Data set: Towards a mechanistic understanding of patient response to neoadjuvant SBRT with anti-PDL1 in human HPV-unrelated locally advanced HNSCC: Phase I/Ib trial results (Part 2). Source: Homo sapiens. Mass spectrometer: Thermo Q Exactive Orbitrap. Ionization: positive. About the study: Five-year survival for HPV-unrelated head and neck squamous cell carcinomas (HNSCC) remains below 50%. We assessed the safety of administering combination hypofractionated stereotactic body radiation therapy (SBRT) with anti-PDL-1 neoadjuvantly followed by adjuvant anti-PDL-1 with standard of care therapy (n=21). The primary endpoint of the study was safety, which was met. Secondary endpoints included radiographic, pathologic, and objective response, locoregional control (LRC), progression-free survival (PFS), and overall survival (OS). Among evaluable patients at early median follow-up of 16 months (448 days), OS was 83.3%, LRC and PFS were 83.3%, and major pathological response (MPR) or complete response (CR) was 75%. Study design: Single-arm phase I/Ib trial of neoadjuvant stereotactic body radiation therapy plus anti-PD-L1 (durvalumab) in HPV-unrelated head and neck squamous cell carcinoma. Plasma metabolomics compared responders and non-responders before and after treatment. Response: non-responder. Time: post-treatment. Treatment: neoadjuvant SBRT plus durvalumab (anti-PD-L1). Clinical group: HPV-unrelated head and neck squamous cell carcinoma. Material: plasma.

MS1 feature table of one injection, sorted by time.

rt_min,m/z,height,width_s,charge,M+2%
2.48,132.035,4.5e3,5,-,-
2.48,145.034,4.4e3,11,-,-
2.48,816.585,2.8e3,3,-,-
2.49,500.273,1.9e4,4,1,-
2.49,96.922,7.0e3,7,-,-
2.49,522.256,3.8e3,5,-,-
2.49,839.511,3.3e3,4,-,-
2.49,706.589,3.0e3,5,-,-
2.49,104.107,2.0e4,3,-,-
2.49,86.096,1.6e4,7,-,-
2.49,103.131,7.4e3,19,-,-
2.49,89.115,1.7e3,4,-,-
2.50,236.998,4.5e3,18,-,-
2.50,145.027,4.0e3,3,-,-
2.51,833.648,6.8e3,7,-,-
2.51,133.530,3.2e3,12,-,-
2.51,822.538,3.0e3,4,-,-
2.51,98.919,2.4e3,3,-,-
2.51,226.951,2.1e3,6,-,-
2.52,113.017,4.9e3,8,-,-
2.52,90.507,4.4e3,5,-,-
2.52,305.302,2.0e3,4,-,-
2.53,528.307,3.6e3,5,-,-
2.54,110.071,7.5e3,3,-,-
2.54,120.055,3.6e3,11,-,-
2.54,84.044,3.2e3,13,-,-
2.54,793.052,2.2e3,7,-,-
2.55,140.991,3.1e3,3,-,-
2.55,187.071,2.4e3,25,-,-
2.55,820.524,6.6e3,2,-,-
2.55,468.308,6.0e3,5,-,-
2.55,522.355,2.4e3,5,-,-
2.55,748.527,2.2e3,8,-,-
2.56,140.082,6.4e4,3,-,-
2.56,145.127,3.4e3,6,-,-
2.56,135.079,2.6e3,5,-,-
2.57,796.076,4.5e3,25,-,-
2.57,360.362,2.5e3,8,-,-
2.57,203.934,1.6e3,4,-,-
2.58,568.339,6.7e3,4,-,-
2.58,132.035,5.1e3,6,-,-
2.58,200.070,2.1e3,11,-,-
2.59,86.096,8.5e3,3,-,-
2.59,161.082,8.2e3,7,-,-
2.59,152.082,4.5e3,4,-,-
2.59,794.060,4.3e3,14,-,-
2.59,209.013,3.2e3,27,-,-
2.59,134.071,3.1e3,7,-,-
2.59,218.103,2.8e3,5,-,-
2.59,154.097,2.7e3,5,-,-
2.59,160.074,2.4e3,6,-,-
2.59,248.056,2.2e3,10,-,-
2.59,91.504,2.0e3,28,-,-
2.59,162.907,1.8e3,6,-,-
2.59,285.334,1.7e3,8,-,-
2.59,268.263,1.6e3,7,-,-
2.60,504.308,5.1e3,4,-,-
2.60,836.667,3.4e3,14,-,-
2.60,526.291,2.4e3,11,-,-
2.60,745.621,2.1e3,6,-,-
2.60,112.518,2.0e3,3,-,-
2.61,760.584,2.2e5,33,1,12
2.61,759.572,1.6e5,34,-,-
2.61,783.571,1.3e5,27,-,-
2.61,784.583,1.3e5,30,1,-
2.61,810.599,1.1e5,33,1,27
2.61,781.554,4.4e4,25,-,-
2.61,139.988,4.4e4,46,-,-
2.61,675.543,3.4e4,16,1,14
2.61,834.599,3.0e4,33,-,-
2.61,832.582,2.8e4,17,1,-
2.61,813.683,2.4e4,22,-,-
2.61,184.985,2.2e4,45,-,-
2.61,141.983,1.7e4,79,-,-
2.61,794.604,1.5e4,33,-,-
2.61,734.568,1.1e4,16,-,-
2.61,836.612,1.0e4,28,-,-
2.61,184.073,1.0e4,6,-,-
2.61,280.263,8.9e3,3,-,-
2.61,786.655,8.9e3,5,-,-
2.61,799.668,8.5e3,3,1,-
2.61,697.524,7.4e3,11,1,-
2.61,757.621,7.3e3,28,-,-
2.61,468.389,6.7e3,2,-,-
2.61,336.326,6.1e3,2,-,-
2.61,816.587,4.6e3,5,-,-
2.61,784.075,4.2e3,14,-,-
2.61,727.571,4.0e3,6,-,-
2.61,540.305,4.0e3,5,-,-
2.61,744.588,3.8e3,6,-,-
2.61,792.588,3.7e3,10,-,-
2.61,140.996,3.5e3,4,-,-
2.61,815.691,3.4e3,7,-,-
2.61,132.035,3.4e3,4,-,-
2.61,863.513,2.5e3,8,-,-
2.61,774.540,2.2e3,9,-,-
2.61,282.279,2.1e3,4,-,-
2.61,754.061,2.1e3,4,-,-
2.61,248.169,2.1e3,3,-,-
2.61,821.586,2.0e3,3,-,-
2.61,137.096,1.9e3,4,-,-
2.61,517.371,1.9e3,4,-,-
2.61,764.521,1.8e3,3,-,-
2.61,227.010,1.8e3,21,-,-
2.61,407.748,1.7e3,4,-,-
2.61,747.572,1.4e3,4,-,-
2.61,179.093,1.6e4,9,-,-
2.61,84.057,1.3e4,6,-,-
2.61,794.565,8.8e3,24,-,-
2.61,519.327,6.3e3,5,-,-
2.61,424.362,5.4e3,5,-,-
2.61,137.082,4.8e3,7,-,-
2.61,90.507,3.5e3,8,-,-
2.61,140.904,3.4e3,6,-,-
2.61,706.590,3.1e3,5,-,-
2.61,858.594,3.0e3,4,-,-
2.61,135.066,3.0e3,7,-,-
2.61,148.087,2.7e3,5,-,-
2.61,177.077,2.4e3,6,-,-
2.61,802.534,1.9e3,6,-,-
2.62,147.076,1.5e3,3,-,-
2.63,754.534,2.7e3,4,-,-
2.63,98.961,2.3e3,14,-,-
2.63,541.308,1.9e3,3,-,-
2.64,518.323,1.9e4,5,-,-
2.64,772.583,7.7e3,15,-,-
2.64,454.292,6.0e3,3,-,-
2.64,773.652,3.6e3,25,-,-
2.64,797.528,3.2e3,3,-,-
2.64,343.285,2.5e3,5,-,-
2.65,324.326,1.7e5,3,1,2
2.65,81.045,5.1e4,2,-,-
2.65,468.389,7.7e3,2,-,-
2.65,512.415,7.4e3,2,-,-
2.65,352.320,7.1e3,3,-,-
2.65,98.071,5.2e3,3,-,-
2.65,788.670,4.1e3,17,-,-
2.65,155.118,2.3e3,4,-,-
2.65,368.389,2.2e3,6,-,-
2.65,821.651,2.1e3,4,-,-
2.65,497.342,2.1e3,8,-,-
2.65,143.974,1.7e3,3,-,-
2.65,93.057,1.2e3,6,-,-
2.66,86.096,1.0e4,3,-,-
2.66,429.318,5.1e3,2,-,-
2.66,771.069,4.1e3,4,-,-
2.66,261.130,1.6e3,4,-,-
2.66,355.281,1.3e3,3,-,-
2.67,80.948,8.5e4,28,-,-
2.67,111.020,6.1e4,43,-,-
2.67,121.974,4.3e4,28,-,-
2.67,84.057,1.5e4,4,-,-
2.67,385.292,7.6e3,2,-,-
2.67,380.336,7.3e3,3,-,-
2.67,228.232,4.3e3,3,-,-
2.67,203.933,3.3e3,7,-,-
2.67,820.616,1.9e3,4,-,-
2.67,341.266,9.2e3,3,-,-
2.67,336.310,6.0e3,2,-,-
2.67,132.035,4.5e3,4,-,-
2.67,319.284,4.0e3,3,-,-
2.67,841.527,1.9e3,4,-,-
2.68,808.074,4.1e3,8,-,-
2.69,544.339,3.4e4,4,1,-
2.69,152.047,4.2e3,9,-,-
2.69,297.240,3.8e3,4,-,-
2.70,79.021,1.8e3,12,-,-
2.71,568.339,4.6e4,4,1,8
2.71,112.018,2.6e4,23,-,-
2.71,104.107,2.4e4,3,-,-
2.71,111.519,2.0e4,44,-,-
2.71,590.321,1.4e4,3,1,-
2.71,123.971,1.3e4,10,-,-
2.71,207.017,8.3e3,45,-,-
2.71,566.321,7.8e3,5,1,-
2.71,795.572,6.7e3,5,-,-
2.71,689.559,6.7e3,6,1,-
2.71,835.664,6.3e3,4,-,-
2.71,300.289,6.1e3,2,-,-
2.71,216.981,4.1e3,30,-,-
2.71,807.067,3.6e3,12,-,-
2.71,516.306,3.2e3,6,-,-
2.71,816.587,3.2e3,11,-,-
2.71,858.595,3.1e3,4,-,-
2.71,179.933,2.9e3,10,-,-
2.71,141.102,2.3e3,4,-,-
2.71,771.607,2.3e3,13,-,-
2.71,481.311,1.9e3,4,-,-
2.71,747.573,1.8e3,8,-,-
2.71,231.251,1.6e3,8,-,-
2.71,133.033,1.5e3,5,-,-
2.72,758.568,3.4e5,34,-,-
2.72,786.600,1.7e5,34,1,21
2.72,780.551,8.9e4,36,-,-
2.72,811.666,2.1e4,39,1,-
2.72,785.650,1.9e4,31,-,-
2.72,731.605,1.9e4,33,-,-
2.72,494.323,1.0e4,6,1,-
2.72,787.663,1.0e4,26,-,-
2.72,752.557,8.0e3,17,1,36
